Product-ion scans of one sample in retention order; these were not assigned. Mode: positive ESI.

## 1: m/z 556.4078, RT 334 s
strong (>30%): 233.173 556.404
medium (5-30%): 175.126 293.058 299.119 322.078 349.089 349.243 364.051 369.179

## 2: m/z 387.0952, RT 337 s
strong (>30%): 313.077 331.079 387.092
medium (5-30%): 195.143 301.032 343.076 356.095 359.109 372.067 373.099

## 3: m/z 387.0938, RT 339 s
strong (>30%): 331.072 355.088 356.093 359.119 374.106
medium (5-30%): 169.019 207.044 227.050 313.071 329.036

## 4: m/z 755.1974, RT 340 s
strong (>30%): 381.098 395.111
medium (5-30%): 211.132 333.202 359.113 379.249 382.103 396.113 397.076 397.099

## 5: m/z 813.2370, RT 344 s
strong (>30%): 395.112
medium (5-30%): 365.060 366.064 380.088 396.119 414.128 441.117 456.050 466.951 736.942

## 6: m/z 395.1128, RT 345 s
strong (>30%): 365.065 395.114
medium (5-30%): 223.016 270.151 296.165 343.148 366.668 380.089 381.118 393.213

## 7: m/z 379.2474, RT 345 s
strong (>30%): 379.252
medium (5-30%): 149.002 161.135 170.109 199.135 259.050 288.089 336.146 361.073 377.227

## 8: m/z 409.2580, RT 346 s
strong (>30%): 409.259
medium (5-30%): 123.112 133.101 221.088 234.030 237.062 261.048 318.126 333.023 398.094

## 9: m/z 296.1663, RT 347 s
strong (>30%): 131.046 296.167
medium (5-30%): 105.072 130.997 135.078 189.116 189.162 205.115 212.150 259.043

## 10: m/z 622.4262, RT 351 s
strong (>30%): 622.423
medium (5-30%): 135.001 147.064 154.991 369.110 571.999 575.755 595.226 605.340 620.441

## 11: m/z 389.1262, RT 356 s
strong (>30%): 389.127
medium (5-30%): 331.085 332.079 341.074 341.126 356.089 373.090 374.100
weak (<5%): 340.065 359.078

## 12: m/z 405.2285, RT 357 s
strong (>30%): 405.225
medium (5-30%): 137.063 329.120 332.056 347.080 373.091 375.076 390.079 395.169 403.137

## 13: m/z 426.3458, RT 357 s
strong (>30%): 301.075 329.069 330.075
medium (5-30%): 233.176 286.051 302.182 314.042 331.075 347.109 409.317

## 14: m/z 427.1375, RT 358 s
strong (>30%): 329.066 330.075
medium (5-30%): 175.133 233.173 286.046 301.062 331.077 409.322 425.245 427.139

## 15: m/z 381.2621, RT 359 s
strong (>30%): 381.262
medium (5-30%): 151.103 165.123 167.033 290.021 291.188 317.220 352.003 366.224 379.252

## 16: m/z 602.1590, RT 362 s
strong (>30%): 389.126 390.127
medium (5-30%): 341.064 359.077 406.202 430.033 433.052 481.093 530.068 602.167

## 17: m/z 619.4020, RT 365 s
strong (>30%): 619.404
medium (5-30%): 117.088 616.469
weak (<5%): 133.088 224.132 272.879 410.955 411.093 463.104 573.181

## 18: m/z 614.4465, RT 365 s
strong (>30%): 454.241 614.450
medium (5-30%): 117.086 233.179 241.121 297.056 301.094 423.952 524.642 610.054

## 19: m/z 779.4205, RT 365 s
strong (>30%): 779.417
medium (5-30%): 163.061 186.056 201.241 218.197 276.203 380.092 543.365 777.362 777.416

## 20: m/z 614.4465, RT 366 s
strong (>30%): 115.072 175.133 517.677 543.067 612.197 614.450
medium (5-30%): 81.057 251.187 253.015 571.200

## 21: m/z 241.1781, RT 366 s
strong (>30%): 81.026 139.070 142.058 153.083
medium (5-30%): 82.029 86.101 154.087 183.134 184.135 206.931

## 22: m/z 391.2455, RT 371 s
strong (>30%): 389.123 391.247
medium (5-30%): 341.075 359.072
weak (<5%): 121.012 205.008 212.988 356.086 357.104 375.338

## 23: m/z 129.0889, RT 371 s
strong (>30%): 97.060 111.079 129.088
medium (5-30%): 87.074 102.032 112.086
weak (<5%): 111.124

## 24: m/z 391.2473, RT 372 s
strong (>30%): 389.125 391.246
medium (5-30%): 197.008 313.075 326.034 359.084 374.105
weak (<5%): 317.086 332.085 341.066

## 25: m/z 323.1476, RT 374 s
strong (>30%): 323.147
medium (5-30%): 136.926 181.049 210.953 248.088 249.144 253.171 269.176 275.142 281.087

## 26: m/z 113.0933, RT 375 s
strong (>30%): 113.092
medium (5-30%): 90.939 91.019 95.080 96.085

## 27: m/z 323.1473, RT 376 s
strong (>30%): 323.148
medium (5-30%): 119.082 169.015 247.056 250.969 276.093 281.146 289.060 307.214 321.146

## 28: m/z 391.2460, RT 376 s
strong (>30%): 359.077 389.126 391.249
medium (5-30%): 298.100 299.066 328.091 342.001 356.091
weak (<5%): 316.172 341.068

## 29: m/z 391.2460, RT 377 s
strong (>30%): 389.122 391.245
medium (5-30%): 329.028 331.090 356.092 359.081 374.110
weak (<5%): 253.087 271.171 302.014

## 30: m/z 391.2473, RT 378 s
strong (>30%): 359.081 389.124 391.244
medium (5-30%): 242.956 278.128 289.066 293.929 331.085 357.176 374.099

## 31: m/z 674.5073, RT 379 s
strong (>30%): 117.092 657.483 674.512
medium (5-30%): 175.132 233.174 291.224 305.153 349.302 350.265 491.007

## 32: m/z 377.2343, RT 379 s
strong (>30%): 377.231
medium (5-30%): 257.105 288.090 311.153 319.099 328.401 334.157 359.188 375.112 375.218

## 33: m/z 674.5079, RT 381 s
strong (>30%): 674.510
medium (5-30%): 117.087 175.137 233.171 291.215 556.747 657.471 658.477 671.369 671.415

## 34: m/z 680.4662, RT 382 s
strong (>30%): 680.465
medium (5-30%): 119.101 171.960 182.105 194.898 209.091 233.147 389.228 543.376 587.373

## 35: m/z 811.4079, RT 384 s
strong (>30%): 811.415
medium (5-30%): 123.112 178.150 259.065 304.857 466.217 481.220 621.268 679.500 809.438

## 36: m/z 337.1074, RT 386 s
strong (>30%): 337.107
medium (5-30%): 151.021 179.092 191.082 232.126 279.925 291.208 321.187
weak (<5%): 263.296 275.920

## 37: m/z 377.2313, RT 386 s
strong (>30%): 377.235
medium (5-30%): 119.053 191.938 195.098 201.009 221.996 285.060 323.030 357.278 375.102

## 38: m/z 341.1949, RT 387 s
strong (>30%): 223.129 341.197
medium (5-30%): 130.074 225.037 244.082 284.975 303.255 323.191 326.229 328.080

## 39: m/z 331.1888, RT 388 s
strong (>30%): 331.191
medium (5-30%): 83.080 91.048 107.044 149.058 161.054 247.087 251.165 329.106
weak (<5%): 187.108

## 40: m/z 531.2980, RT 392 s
strong (>30%): 531.294
medium (5-30%): 432.068 502.788 515.358 516.361
weak (<5%): 86.028 204.961 237.048 447.186 528.413

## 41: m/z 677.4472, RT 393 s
strong (>30%): 677.444
medium (5-30%): 243.084 311.000 335.040 391.963 424.200 453.207 464.767 657.478 675.399

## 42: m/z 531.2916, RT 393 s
strong (>30%): 531.292
medium (5-30%): 515.357
weak (<5%): 130.047 203.168 251.125 307.153 333.190 350.266 447.218 516.359

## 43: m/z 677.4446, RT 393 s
strong (>30%): 677.442
medium (5-30%): 111.070 117.087 279.142 285.081 409.255 643.972 674.509 675.465
weak (<5%): 166.086

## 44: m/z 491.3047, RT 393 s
strong (>30%): 489.340
medium (5-30%): 149.010 169.098 231.140 281.176 285.101 359.207 423.165 474.293 488.354

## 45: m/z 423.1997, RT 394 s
strong (>30%): 423.201
medium (5-30%): 129.050 328.681 336.055 339.992 350.684 367.239 388.701 406.255 413.059

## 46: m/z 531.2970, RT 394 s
strong (>30%): 531.295
weak (<5%): 186.113 229.073 289.690 315.215 422.983 449.872 514.296 515.347 528.261

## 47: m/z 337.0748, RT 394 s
strong (>30%): 337.076
medium (5-30%): 83.081 94.058 287.023 290.892 333.931
weak (<5%): 216.171 283.100 310.269

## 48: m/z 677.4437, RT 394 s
strong (>30%): 677.447
medium (5-30%): 228.980 337.080 674.485 675.391
weak (<5%): 105.067 159.039 175.133 424.080 561.173

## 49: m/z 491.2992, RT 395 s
strong (>30%): 471.341 489.340
medium (5-30%): 131.082 147.080 241.991 317.024 421.253 444.967 473.289 491.299

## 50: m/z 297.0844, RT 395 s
strong (>30%): 209.011 225.040 267.003 281.056 283.034
medium (5-30%): 210.993 227.027 265.025 284.025 285.037

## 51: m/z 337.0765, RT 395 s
strong (>30%): 337.075
medium (5-30%): 299.066 335.063
weak (<5%): 211.152 219.007 227.038 229.041 263.907 269.963 335.218

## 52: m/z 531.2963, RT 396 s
strong (>30%): 531.301
medium (5-30%): 112.990 126.094 204.881 229.142 233.192 283.030 303.161 359.106 476.100

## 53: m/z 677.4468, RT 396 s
strong (>30%): 677.445
medium (5-30%): 337.066 377.038 500.861 509.950 565.027
weak (<5%): 407.186 511.068 600.554 675.349

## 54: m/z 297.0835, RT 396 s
strong (>30%): 225.040 266.999 281.042 283.031
medium (5-30%): 197.011 209.014 229.007 268.995 284.036 285.025

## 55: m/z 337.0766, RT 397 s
strong (>30%): 337.076
medium (5-30%): 113.045 149.017 191.969 227.039 233.017 268.010
weak (<5%): 176.121 225.075 276.200

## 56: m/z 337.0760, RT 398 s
strong (>30%): 337.076
medium (5-30%): 125.133 172.119 217.087 218.100 263.001 296.982 298.092 313.980 317.106

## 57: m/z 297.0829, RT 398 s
strong (>30%): 130.109 148.088 225.039 266.998 283.030 285.033
medium (5-30%): 199.079 211.062 228.995 240.956

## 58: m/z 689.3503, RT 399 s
strong (>30%): 689.350
medium (5-30%): 367.200 382.875 405.235 465.210 529.352 657.398 670.682
weak (<5%): 331.237 397.199

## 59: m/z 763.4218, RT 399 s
strong (>30%): 763.425
medium (5-30%): 119.084 292.966 375.157 383.119 521.176 522.180 549.728 743.231 761.250

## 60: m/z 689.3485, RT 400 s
strong (>30%): 689.353
medium (5-30%): 92.057 147.119 203.011 320.062 359.079 451.317 465.211 466.208 635.142

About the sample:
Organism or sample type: Citrus sinensis
Instrument: maXis 4G
Material: leaf
Extract: ethanol (100%)
Data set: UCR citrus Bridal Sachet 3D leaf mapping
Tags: citrus, orange, HLB, greening, leaf
